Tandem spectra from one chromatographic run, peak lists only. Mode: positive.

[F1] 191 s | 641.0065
132.987 | 10; 310.981 | 8; 339.001 | 9; 383.272 | 8; 485.036 | 10; 486.083 | 10; 538.002 | 10; 539.976 | 21; 554.001 | 7; 560.999 | 6; 562.002 | 6; 573.601 | 6; 583.010 | 7; 591.861 | 7; 599.446 | 7; 602.020 | 100; 603.027 | 37; 612.378 | 10; 617.899 | 7; 620.750 | 8; 621.994 | 12; 637.951 | 6

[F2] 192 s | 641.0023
294.997 | 7; 332.946 | 6; 384.983 | 13; 424.979 | 5; 446.792 | 6; 448.884 | 6; 462.812 | 11; 477.829 | 5; 506.234 | 6; 518.016 | 16; 540.008 | 7; 553.954 | 7; 582.011 | 20; 582.240 | 5; 602.023 | 100; 602.081 | 10; 602.307 | 5; 603.026 | 16; 606.069 | 8; 617.963 | 6; 631.006 | 9; 641.011 | 24

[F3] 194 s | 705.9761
188.026 | 8; 336.139 | 13; 383.907 | 7; 421.035 | 7; 490.169 | 7; 493.922 | 6; 516.888 | 8; 517.996 | 7; 527.604 | 10; 551.009 | 8; 575.529 | 8; 582.032 | 8; 602.023 | 38; 603.015 | 12; 622.033 | 11; 623.063 | 10; 641.002 | 7; 643.956 | 7; 644.016 | 100; 685.979 | 8; 686.149 | 8; 705.986 | 36

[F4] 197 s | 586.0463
141.136 | 10; 148.968 | 15; 163.029 | 10; 212.921 | 13; 269.934 | 10; 311.932 | 8; 324.964 | 8; 327.961 | 8; 329.241 | 9; 331.940 | 10; 392.026 | 8; 394.946 | 9; 397.820 | 12; 412.968 | 10; 413.981 | 9; 475.993 | 16; 522.201 | 9; 557.965 | 8; 558.016 | 100; 559.038 | 9; 560.015 | 8; 586.041 | 34

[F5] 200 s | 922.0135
166.047 | 12; 170.905 | 7; 301.072 | 9; 301.150 | 18; 456.879 | 11; 488.820 | 6; 540.020 | 10; 589.634 | 11; 609.938 | 7; 624.739 | 8; 642.953 | 9; 644.012 | 12; 645.018 | 13; 669.754 | 7; 674.824 | 7; 713.899 | 7; 730.718 | 6; 766.189 | 7; 779.885 | 6; 794.733 | 8; 805.029 | 7; 922.009 | 100

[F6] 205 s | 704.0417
112.047 | 7; 285.762 | 9; 319.096 | 9; 359.026 | 10; 363.009 | 6; 396.765 | 7; 437.674 | 9; 470.842 | 6; 473.127 | 11; 477.987 | 8; 537.780 | 7; 550.981 | 7; 564.760 | 7; 582.001 | 8; 602.028 | 28; 643.870 | 8; 644.012 | 100; 645.021 | 7; 655.565 | 9; 660.253 | 7; 682.765 | 7; 697.933 | 8

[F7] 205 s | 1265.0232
148.040 | 11; 196.862 | 5; 307.198 | 6; 456.827 | 6; 467.233 | 8; 550.817 | 9; 626.562 | 8; 644.011 | 100; 644.978 | 7; 645.019 | 13; 724.714 | 5; 726.965 | 9; 835.269 | 6; 860.300 | 7; 908.073 | 5; 920.655 | 7; 955.043 | 8; 966.101 | 11; 1013.845 | 8; 1097.513 | 6; 1129.102 | 7; 1156.539 | 6

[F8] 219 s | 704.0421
318.827 | 9; 335.118 | 8; 340.995 | 11; 428.128 | 16; 437.042 | 13; 442.834 | 9; 445.941 | 7; 499.504 | 11; 543.885 | 16; 569.881 | 7; 578.005 | 7; 586.937 | 10; 599.154 | 5; 601.901 | 10; 602.013 | 13; 603.039 | 17; 643.967 | 8; 644.016 | 100; 645.017 | 17; 659.966 | 9; 685.974 | 21; 695.944 | 5

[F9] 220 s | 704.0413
314.876 | 11; 371.965 | 13; 376.873 | 12; 455.215 | 8; 461.143 | 9; 555.932 | 9; 581.718 | 11; 581.984 | 13; 582.019 | 9; 598.037 | 15; 602.022 | 36; 611.789 | 5; 622.035 | 7; 637.556 | 5; 644.012 | 100; 645.018 | 14; 646.019 | 12; 647.129 | 7; 665.973 | 11; 677.974 | 9; 679.966 | 5; 685.972 | 11

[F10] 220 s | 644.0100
232.992 | 17; 246.910 | 15; 254.936 | 15; 269.992 | 18; 292.168 | 16; 355.005 | 17; 374.333 | 15; 382.911 | 14; 401.065 | 13; 410.947 | 16; 434.416 | 16; 455.993 | 14; 457.997 | 14; 526.893 | 13; 535.043 | 13; 540.002 | 23; 582.019 | 27; 602.024 | 100; 603.020 | 14; 619.962 | 17; 639.973 | 14; 644.014 | 99

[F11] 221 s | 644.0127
174.134 | 20; 248.922 | 15; 273.175 | 14; 300.907 | 18; 310.983 | 14; 333.942 | 14; 351.962 | 15; 354.905 | 15; 365.965 | 13; 377.830 | 14; 394.919 | 17; 435.988 | 13; 502.930 | 13; 540.014 | 16; 600.933 | 13; 602.029 | 100; 603.032 | 50; 603.248 | 12; 604.029 | 13; 617.975 | 12; 623.960 | 18; 637.976 | 18

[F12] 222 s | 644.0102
160.027 | 15; 165.063 | 15; 236.828 | 15; 246.920 | 16; 324.238 | 13; 355.004 | 16; 394.948 | 19; 440.891 | 13; 477.993 | 17; 481.584 | 13; 517.996 | 21; 537.969 | 14; 540.012 | 17; 542.018 | 19; 582.011 | 19; 602.027 | 83; 603.039 | 17; 619.931 | 15; 619.971 | 19; 620.981 | 13; 639.973 | 16; 644.012 | 100

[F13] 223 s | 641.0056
159.113 | 9; 220.924 | 7; 302.739 | 10; 309.956 | 9; 320.991 | 12; 383.217 | 11; 392.959 | 10; 398.226 | 17; 419.859 | 9; 442.167 | 11; 443.053 | 8; 451.891 | 8; 455.981 | 7; 480.685 | 7; 509.520 | 11; 520.770 | 7; 540.017 | 8; 602.031 | 100; 603.042 | 7; 604.034 | 13; 622.030 | 9; 641.008 | 12

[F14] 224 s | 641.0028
158.962 | 10; 177.164 | 9; 355.123 | 10; 361.075 | 7; 401.732 | 13; 404.727 | 7; 416.192 | 10; 427.711 | 8; 439.978 | 9; 455.977 | 8; 500.928 | 10; 502.810 | 15; 518.012 | 8; 540.001 | 17; 548.941 | 7; 582.011 | 17; 601.950 | 8; 602.020 | 100; 603.034 | 14; 604.042 | 10; 606.016 | 7; 622.851 | 8

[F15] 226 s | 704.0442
173.096 | 20; 311.191 | 21; 321.206 | 10; 324.147 | 12; 356.921 | 10; 395.179 | 10; 486.923 | 12; 534.062 | 9; 558.861 | 8; 563.091 | 7; 602.030 | 18; 603.011 | 18; 614.012 | 14; 622.053 | 8; 644.009 | 100; 644.725 | 12; 644.921 | 7; 645.008 | 12; 646.045 | 8; 657.976 | 14; 659.975 | 12; 662.274 | 9

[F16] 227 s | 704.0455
228.884 | 7; 243.937 | 11; 288.915 | 6; 302.100 | 7; 327.079 | 9; 331.229 | 9; 338.887 | 9; 341.203 | 6; 387.871 | 8; 457.979 | 11; 526.853 | 7; 527.657 | 9; 539.997 | 7; 544.188 | 7; 544.695 | 7; 602.012 | 15; 602.114 | 10; 635.208 | 13; 637.962 | 8; 637.997 | 9; 644.003 | 100; 645.010 | 17

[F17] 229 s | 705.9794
216.103 | 15; 240.982 | 14; 295.063 | 13; 307.892 | 17; 337.012 | 10; 359.247 | 14; 437.141 | 18; 492.977 | 12; 496.937 | 12; 513.944 | 13; 534.260 | 19; 583.014 | 10; 603.371 | 11; 604.007 | 12; 622.016 | 16; 638.002 | 15; 644.011 | 100; 645.008 | 23; 679.998 | 14; 685.957 | 11; 685.996 | 13; 705.972 | 44

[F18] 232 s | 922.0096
140.073 | 17; 301.131 | 21; 444.853 | 9; 518.661 | 12; 558.687 | 10; 566.213 | 9; 590.798 | 12; 596.711 | 15; 602.033 | 9; 622.023 | 12; 644.005 | 11; 645.011 | 10; 698.029 | 13; 700.737 | 10; 703.210 | 12; 731.921 | 9; 778.981 | 9; 780.883 | 10; 821.540 | 9; 824.919 | 10; 842.661 | 11; 922.006 | 100

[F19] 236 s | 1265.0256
175.033 | 6; 328.759 | 7; 329.137 | 4; 353.093 | 10; 488.841 | 6; 524.829 | 7; 538.675 | 5; 585.763 | 5; 634.599 | 7; 644.012 | 100; 644.251 | 4; 645.012 | 10; 843.779 | 8; 853.013 | 6; 858.702 | 3; 880.572 | 5; 943.386 | 7; 1133.082 | 4; 1152.720 | 4; 1215.706 | 7

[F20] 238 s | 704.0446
158.959 | 12; 163.032 | 7; 206.995 | 16; 274.930 | 14; 339.003 | 13; 367.910 | 11; 411.776 | 18; 431.918 | 9; 528.956 | 7; 548.866 | 14; 573.969 | 7; 580.814 | 9; 582.012 | 8; 602.018 | 8; 602.046 | 13; 603.014 | 10; 623.018 | 11; 644.005 | 100; 645.415 | 10; 647.212 | 7; 679.995 | 8; 685.987 | 14

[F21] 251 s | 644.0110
102.031 | 17; 118.916 | 10; 204.977 | 9; 233.036 | 13; 254.952 | 13; 270.061 | 10; 392.866 | 11; 427.848 | 9; 456.001 | 14; 475.993 | 9; 517.977 | 11; 558.025 | 14; 562.051 | 11; 570.226 | 11; 579.942 | 11; 585.954 | 10; 597.005 | 11; 602.013 | 50; 617.954 | 15; 631.969 | 14; 639.966 | 17; 644.007 | 100

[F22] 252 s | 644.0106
226.980 | 10; 295.050 | 11; 375.980 | 11; 377.993 | 23; 387.122 | 14; 393.788 | 10; 393.973 | 10; 397.471 | 10; 413.983 | 13; 458.008 | 14; 517.994 | 14; 518.013 | 15; 521.933 | 8; 540.000 | 18; 602.021 | 100; 603.030 | 16; 604.025 | 10; 618.579 | 13; 622.036 | 9; 639.989 | 19; 640.992 | 13; 644.015 | 98

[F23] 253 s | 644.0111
194.051 | 9; 272.034 | 11; 313.150 | 9; 333.000 | 9; 376.733 | 8; 410.995 | 8; 421.966 | 7; 433.992 | 9; 436.164 | 12; 440.840 | 9; 458.977 | 14; 478.004 | 8; 524.952 | 10; 535.807 | 8; 537.997 | 7; 540.004 | 13; 582.014 | 16; 602.022 | 97; 603.021 | 13; 618.958 | 11; 620.972 | 12; 644.009 | 100

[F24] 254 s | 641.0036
158.894 | 15; 299.138 | 12; 321.000 | 20; 371.154 | 23; 383.660 | 17; 416.676 | 14; 450.968 | 14; 465.101 | 17; 498.966 | 15; 518.005 | 16; 520.005 | 16; 533.612 | 24; 536.000 | 13; 539.996 | 19; 561.991 | 14; 566.007 | 16; 582.025 | 34; 602.033 | 100; 603.024 | 23; 604.043 | 26; 606.311 | 16; 641.010 | 47

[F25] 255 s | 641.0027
303.002 | 15; 333.883 | 6; 416.855 | 9; 435.967 | 10; 446.831 | 8; 466.979 | 10; 468.910 | 8; 474.788 | 6; 517.996 | 14; 519.994 | 15; 540.005 | 6; 548.662 | 8; 558.880 | 9; 596.062 | 6; 601.847 | 9; 601.911 | 12; 602.024 | 100; 603.021 | 15; 604.059 | 14; 633.001 | 12; 639.429 | 8; 640.995 | 24

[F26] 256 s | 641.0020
120.976 | 14; 216.047 | 15; 230.106 | 12; 270.921 | 10; 295.887 | 19; 311.958 | 9; 315.054 | 9; 382.150 | 13; 408.726 | 10; 459.765 | 9; 470.133 | 12; 479.993 | 11; 534.886 | 11; 539.994 | 9; 582.014 | 16; 584.045 | 10; 600.866 | 12; 602.023 | 100; 602.105 | 10; 603.017 | 16; 604.016 | 10; 622.017 | 10

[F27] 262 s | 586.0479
127.988 | 20; 226.815 | 13; 246.990 | 17; 271.050 | 16; 293.962 | 12; 301.196 | 9; 329.969 | 13; 351.028 | 14; 353.127 | 11; 365.859 | 16; 371.975 | 13; 373.974 | 13; 394.901 | 9; 413.967 | 9; 443.839 | 10; 454.341 | 12; 455.990 | 59; 485.212 | 12; 492.978 | 10; 494.013 | 11; 558.018 | 100; 564.110 | 9

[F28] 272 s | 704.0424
245.988 | 17; 362.991 | 16; 411.169 | 15; 437.029 | 8; 453.390 | 18; 453.930 | 15; 460.992 | 7; 508.782 | 11; 517.307 | 15; 518.199 | 6; 537.196 | 12; 549.988 | 10; 575.011 | 8; 582.011 | 8; 602.023 | 52; 619.197 | 10; 643.576 | 11; 644.015 | 100; 644.976 | 14; 661.358 | 9; 664.797 | 12; 679.982 | 10

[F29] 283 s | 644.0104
115.072 | 8; 187.015 | 9; 188.917 | 12; 206.972 | 11; 246.921 | 7; 288.950 | 8; 301.941 | 10; 307.044 | 11; 380.994 | 9; 392.962 | 12; 415.950 | 7; 457.133 | 10; 519.995 | 9; 544.528 | 11; 582.027 | 7; 601.120 | 7; 602.021 | 61; 603.025 | 12; 617.353 | 9; 622.030 | 8; 639.946 | 13; 644.004 | 100

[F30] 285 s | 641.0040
113.962 | 22; 157.104 | 17; 168.826 | 21; 319.040 | 23; 337.101 | 20; 343.170 | 20; 371.290 | 23; 397.069 | 19; 411.893 | 21; 435.988 | 25; 455.966 | 17; 457.181 | 23; 537.991 | 17; 553.135 | 18; 556.930 | 20; 573.353 | 21; 602.018 | 100; 602.134 | 22; 604.033 | 16; 607.629 | 24; 637.963 | 18; 641.004 | 37

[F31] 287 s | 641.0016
280.866 | 7; 304.876 | 12; 361.340 | 14; 365.170 | 10; 453.162 | 9; 457.172 | 18; 485.139 | 12; 494.261 | 7; 517.994 | 11; 519.032 | 10; 542.002 | 16; 559.094 | 7; 579.956 | 8; 582.030 | 14; 583.033 | 7; 586.056 | 10; 602.018 | 100; 603.012 | 14; 603.121 | 9; 603.230 | 9; 611.818 | 7; 622.064 | 10

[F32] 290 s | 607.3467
100.955 | 14; 128.997 | 21; 135.078 | 24; 149.100 | 15; 209.117 | 100; 210.125 | 11; 235.043 | 14; 241.989 | 18; 304.826 | 10; 307.209 | 17; 315.077 | 19; 412.984 | 12; 436.736 | 20; 467.124 | 14; 475.057 | 16; 509.842 | 16; 530.635 | 5; 567.036 | 11

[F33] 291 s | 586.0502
122.932 | 20; 177.169 | 14; 194.863 | 18; 246.885 | 14; 261.170 | 11; 301.939 | 17; 330.940 | 13; 374.930 | 17; 374.954 | 13; 393.979 | 11; 396.143 | 15; 413.979 | 16; 462.908 | 16; 475.995 | 27; 493.985 | 14; 540.036 | 12; 540.308 | 15; 557.953 | 17; 558.021 | 100; 559.023 | 30; 567.053 | 15; 586.048 | 24

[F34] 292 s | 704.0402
125.060 | 13; 216.907 | 9; 310.837 | 10; 312.165 | 13; 339.068 | 6; 343.109 | 8; 360.092 | 16; 361.008 | 8; 370.747 | 10; 465.029 | 12; 503.107 | 7; 515.395 | 21; 584.039 | 11; 590.989 | 10; 602.021 | 12; 604.707 | 8; 606.978 | 9; 628.984 | 7; 644.013 | 100; 663.978 | 12; 665.092 | 11; 665.973 | 10

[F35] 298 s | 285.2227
103.075 | 100; 119.084 | 71; 145.104 | 96; 147.112 | 49; 152.022 | 78; 183.116 | 69; 198.012 | 66; 212.928 | 83; 215.198 | 94; 220.958 | 63; 226.163 | 44; 246.954 | 31; 254.254 | 78; 267.215 | 47; 269.051 | 68; 271.115 | 58

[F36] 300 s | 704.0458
185.899 | 13; 209.115 | 9; 210.119 | 8; 273.231 | 14; 353.819 | 10; 399.052 | 8; 408.910 | 13; 465.137 | 7; 511.105 | 7; 518.003 | 15; 539.132 | 6; 566.835 | 8; 582.003 | 7; 602.029 | 19; 603.023 | 10; 606.014 | 5; 622.022 | 7; 644.007 | 100; 644.988 | 9; 645.016 | 17; 647.186 | 11; 685.952 | 6

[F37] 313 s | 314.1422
149.064 | 14; 213.112 | 12; 234.943 | 11; 268.051 | 12; 268.096 | 100; 269.107 | 32; 270.085 | 6; 312.324 | 35

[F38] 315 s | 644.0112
96.921 | 10; 130.004 | 13; 165.024 | 20; 193.086 | 21; 242.178 | 16; 305.160 | 13; 306.065 | 12; 311.265 | 12; 331.951 | 12; 434.998 | 13; 437.977 | 13; 455.178 | 10; 465.136 | 14; 478.960 | 10; 518.010 | 12; 519.997 | 12; 540.018 | 20; 563.018 | 11; 590.989 | 11; 602.020 | 45; 641.018 | 25; 644.012 | 100

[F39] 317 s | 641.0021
126.157 | 15; 220.872 | 15; 310.993 | 15; 379.029 | 16; 400.684 | 17; 430.916 | 15; 431.002 | 32; 438.176 | 20; 438.268 | 15; 495.181 | 17; 497.006 | 17; 513.082 | 29; 516.165 | 20; 521.289 | 22; 525.007 | 25; 540.005 | 19; 549.000 | 19; 582.011 | 21; 602.025 | 100; 603.019 | 17; 622.027 | 15; 637.991 | 17

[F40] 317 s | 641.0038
174.882 | 23; 234.135 | 21; 240.989 | 15; 351.962 | 18; 381.166 | 20; 430.268 | 20; 436.982 | 15; 507.934 | 16; 511.067 | 11; 518.028 | 19; 518.807 | 12; 519.058 | 16; 540.026 | 16; 541.243 | 18; 542.023 | 23; 558.018 | 16; 558.988 | 11; 561.996 | 15; 563.058 | 19; 602.017 | 100; 603.022 | 38; 641.012 | 68

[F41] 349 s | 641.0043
126.997 | 37; 221.119 | 21; 247.079 | 16; 303.155 | 20; 307.983 | 43; 319.001 | 49; 371.183 | 49; 422.799 | 27; 427.117 | 28; 442.224 | 29; 483.328 | 29; 518.862 | 26; 522.100 | 52; 522.907 | 18; 540.004 | 27; 542.338 | 43; 552.994 | 23; 559.267 | 22; 593.927 | 23; 602.015 | 100; 603.029 | 27; 620.484 | 32

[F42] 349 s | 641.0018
129.098 | 28; 133.093 | 29; 310.948 | 24; 332.943 | 23; 356.971 | 22; 365.042 | 22; 377.296 | 22; 390.165 | 15; 393.978 | 20; 396.156 | 15; 397.288 | 20; 462.824 | 19; 477.738 | 17; 510.370 | 25; 555.022 | 19; 575.002 | 15; 581.995 | 23; 597.445 | 16; 601.982 | 30; 602.029 | 100; 603.009 | 30; 604.016 | 15

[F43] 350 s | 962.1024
218.117 | 12; 388.136 | 10; 388.767 | 9; 397.132 | 10; 602.030 | 10; 619.160 | 12; 620.869 | 11; 644.025 | 17; 671.482 | 10; 681.239 | 15; 719.020 | 9; 761.934 | 12; 798.509 | 14; 828.977 | 10; 844.783 | 11; 855.046 | 12; 860.022 | 15; 920.917 | 10; 925.066 | 9; 958.082 | 10; 959.920 | 12; 962.097 | 100

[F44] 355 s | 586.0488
136.918 | 11; 144.974 | 13; 223.087 | 10; 288.932 | 10; 305.114 | 13; 308.051 | 11; 319.046 | 10; 331.960 | 12; 358.853 | 11; 371.972 | 10; 394.287 | 11; 411.975 | 11; 413.975 | 13; 435.974 | 10; 475.959 | 9; 478.033 | 11; 496.013 | 10; 498.931 | 12; 502.920 | 9; 551.170 | 13; 558.022 | 100; 559.017 | 18

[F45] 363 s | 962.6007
207.106 | 6; 276.077 | 6; 298.893 | 7; 306.909 | 8; 341.239 | 9; 356.086 | 8; 388.150 | 17; 707.903 | 6; 740.468 | 6; 755.432 | 7; 784.429 | 6; 797.025 | 6; 814.928 | 8; 826.477 | 6; 829.000 | 9; 839.467 | 7; 868.024 | 9; 868.536 | 12; 885.939 | 7; 898.726 | 9; 899.681 | 7; 962.594 | 100

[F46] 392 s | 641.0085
115.088 | 100; 238.094 | 63; 273.849 | 49; 285.171 | 54; 302.207 | 54; 312.153 | 79; 349.258 | 48; 353.276 | 77; 362.165 | 86; 366.269 | 82; 370.224 | 58; 381.278 | 69; 388.151 | 73; 388.222 | 54; 483.369 | 74; 501.905 | 77; 519.972 | 71; 535.630 | 85; 541.343 | 64; 555.391 | 83; 602.018 | 90; 637.979 | 62

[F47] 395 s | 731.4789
124.073 | 12; 138.056 | 17; 164.925 | 15; 168.046 | 14; 184.079 | 22; 195.004 | 100; 198.897 | 14; 257.201 | 12; 266.778 | 11; 270.171 | 12; 370.886 | 10; 382.771 | 12; 409.189 | 9; 426.710 | 8; 537.208 | 10; 561.224 | 12; 602.015 | 12; 626.435 | 8; 648.060 | 11; 664.640 | 8; 667.639 | 9; 669.488 | 10

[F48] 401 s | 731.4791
106.075 | 19; 109.100 | 13; 123.110 | 10; 138.047 | 17; 161.137 | 12; 176.971 | 12; 195.002 | 100; 205.142 | 17; 262.930 | 13; 370.238 | 12; 439.180 | 10; 453.192 | 11; 473.337 | 16; 475.246 | 14; 477.146 | 12; 537.481 | 25; 538.504 | 10; 547.087 | 16; 559.466 | 11; 591.498 | 10; 611.183 | 11; 690.456 | 14

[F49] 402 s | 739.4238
198.968 | 7; 271.064 | 4; 322.271 | 5; 327.313 | 7; 333.228 | 4; 347.894 | 9; 354.857 | 4; 355.171 | 8; 360.908 | 9; 422.784 | 7; 493.279 | 5; 501.775 | 7; 502.685 | 4; 551.502 | 8; 552.504 | 5; 558.082 | 4; 563.525 | 4; 565.446 | 7; 566.536 | 8; 624.038 | 6; 641.007 | 4; 739.421 | 100

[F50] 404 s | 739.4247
187.164 | 4; 239.239 | 3; 292.975 | 2; 299.223 | 3; 314.271 | 3; 436.210 | 4; 476.939 | 3; 477.064 | 3; 493.252 | 4; 524.724 | 3; 551.514 | 3; 556.652 | 3; 566.535 | 5; 579.337 | 4; 591.846 | 3; 599.021 | 3; 680.451 | 3; 722.556 | 2; 735.489 | 3; 737.500 | 4; 737.570 | 3; 739.426 | 100

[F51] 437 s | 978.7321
119.084 | 17; 131.032 | 14; 132.065 | 100; 133.068 | 16; 156.988 | 10; 211.137 | 11; 230.037 | 12; 233.176 | 10; 265.114 | 11; 297.090 | 14; 311.876 | 12; 429.080 | 12; 499.272 | 11; 532.414 | 10; 577.532 | 14; 591.132 | 13; 682.170 | 15; 724.891 | 10; 753.460 | 10; 849.955 | 17; 916.391 | 11; 966.275 | 11

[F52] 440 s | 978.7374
132.069 | 100; 138.998 | 17; 270.117 | 14; 275.128 | 16; 284.103 | 12; 296.156 | 13; 322.910 | 16; 333.275 | 14; 353.261 | 14; 434.140 | 12; 470.279 | 14; 546.073 | 14; 551.061 | 15; 596.018 | 14; 644.014 | 28; 654.271 | 19; 746.912 | 12; 747.794 | 14; 755.263 | 12; 801.035 | 12; 826.431 | 13; 884.990 | 15

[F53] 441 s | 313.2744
111.106 | 12; 169.027 | 10; 193.001 | 10; 207.030 | 28; 208.039 | 8; 209.010 | 9; 210.024 | 9; 225.039 | 33; 226.047 | 11; 227.042 | 8; 228.994 | 8; 241.984 | 12; 248.992 | 19; 250.989 | 13; 265.021 | 41; 266.017 | 38; 267.000 | 43; 281.055 | 18; 282.045 | 21; 283.031 | 100; 299.060 | 36; 300.054 | 17

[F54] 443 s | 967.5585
167.992 | 8; 185.140 | 8; 191.126 | 9; 243.131 | 7; 275.061 | 7; 360.151 | 9; 412.124 | 7; 438.207 | 7; 497.287 | 7; 540.365 | 9; 595.446 | 7; 671.357 | 8; 710.662 | 6; 760.726 | 8; 803.497 | 6; 820.508 | 8; 869.027 | 8; 963.049 | 7; 963.111 | 23; 963.606 | 21; 965.754 | 7; 967.558 | 100

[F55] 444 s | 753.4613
97.066 | 22; 138.040 | 19; 139.145 | 17; 176.996 | 12; 198.971 | 100; 239.115 | 21; 241.170 | 17; 269.011 | 16; 328.298 | 15; 360.867 | 17; 447.220 | 12; 462.234 | 12; 556.409 | 10; 565.514 | 23; 575.537 | 20; 581.539 | 17; 593.578 | 12; 613.428 | 13; 643.998 | 10; 708.656 | 11; 733.657 | 18; 753.468 | 76

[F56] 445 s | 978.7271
95.084 | 12; 117.961 | 12; 120.084 | 18; 132.068 | 100; 133.034 | 10; 133.070 | 15; 133.103 | 10; 173.095 | 13; 174.037 | 10; 189.165 | 18; 227.178 | 17; 239.248 | 11; 245.128 | 11; 260.209 | 15; 397.922 | 13; 519.268 | 12; 615.405 | 12; 620.364 | 11; 626.183 | 10; 753.350 | 11; 945.287 | 10; 958.506 | 12

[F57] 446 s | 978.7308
96.049 | 13; 132.068 | 100; 133.068 | 10; 198.967 | 11; 216.100 | 13; 266.150 | 20; 306.762 | 9; 319.170 | 12; 355.073 | 11; 366.941 | 11; 388.154 | 8; 567.983 | 11; 605.514 | 9; 611.012 | 10; 635.148 | 9; 647.037 | 10; 731.493 | 10; 814.985 | 10; 879.527 | 9; 916.387 | 8; 922.552 | 9; 952.001 | 9

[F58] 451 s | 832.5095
173.078 | 29; 209.106 | 16; 225.230 | 12; 301.224 | 12; 316.157 | 12; 328.297 | 14; 411.085 | 13; 509.449 | 36; 524.209 | 12; 537.410 | 14; 537.495 | 100; 538.418 | 15; 538.492 | 19; 548.875 | 12; 571.335 | 15; 747.302 | 15; 756.477 | 13; 759.422 | 13; 764.441 | 15; 787.393 | 13; 802.581 | 12; 829.045 | 20

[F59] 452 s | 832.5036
124.089 | 15; 179.184 | 15; 198.974 | 10; 216.200 | 13; 223.082 | 7; 355.072 | 8; 369.219 | 9; 390.797 | 7; 417.211 | 8; 419.215 | 8; 432.003 | 8; 448.162 | 8; 509.460 | 12; 516.163 | 12; 535.475 | 8; 536.459 | 7; 537.487 | 100; 538.498 | 15; 566.254 | 8; 591.483 | 15; 632.816 | 9; 776.908 | 8

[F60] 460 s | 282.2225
123.115 | 17; 134.095 | 47; 170.091 | 11; 172.912 | 6; 211.139 | 26; 212.134 | 8; 282.225 | 100

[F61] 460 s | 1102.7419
120.083 | 20; 136.838 | 12; 228.108 | 12; 395.212 | 13; 480.112 | 11; 513.423 | 20; 523.457 | 13; 533.163 | 11; 535.451 | 16; 618.315 | 12; 655.262 | 12; 680.647 | 100; 681.657 | 36; 682.633 | 41; 683.620 | 13; 683.674 | 14; 698.687 | 19; 701.624 | 12; 718.792 | 11; 951.408 | 11; 1012.525 | 12; 1081.338 | 12

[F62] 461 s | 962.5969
129.108 | 17; 157.103 | 14; 191.083 | 19; 279.139 | 16; 302.203 | 18; 310.217 | 16; 345.993 | 13; 356.210 | 19; 360.162 | 13; 388.158 | 23; 487.213 | 41; 691.410 | 14; 729.494 | 17; 753.852 | 15; 784.445 | 18; 797.888 | 12; 807.986 | 12; 812.478 | 14; 838.613 | 13; 916.465 | 12; 959.672 | 12; 962.600 | 100

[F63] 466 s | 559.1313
208.044 | 4; 209.032 | 4; 223.065 | 10; 224.059 | 4; 225.047 | 10; 226.043 | 7; 227.041 | 7; 267.003 | 6; 268.998 | 8; 281.051 | 4; 283.044 | 4; 285.014 | 5; 287.008 | 8; 299.064 | 8; 300.062 | 4; 301.069 | 7; 302.063 | 4; 355.073 | 4; 356.068 | 6; 357.070 | 9; 358.072 | 9; 559.133 | 100

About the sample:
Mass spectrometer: maXis
Study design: Fungus gardens of the ant Trachymyrmex septentrionalis were extracted and profiled by LC-MS/MS for metabolomics. Samples are numbered fungus garden extracts with no explicit treatment groups, alongside methanol blanks and standard mixes.
Run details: run type: blank; method: C18 UHPLC, maXis Q-TOF ESI
Study: 20180213 NSF FGA metadata MassIVE
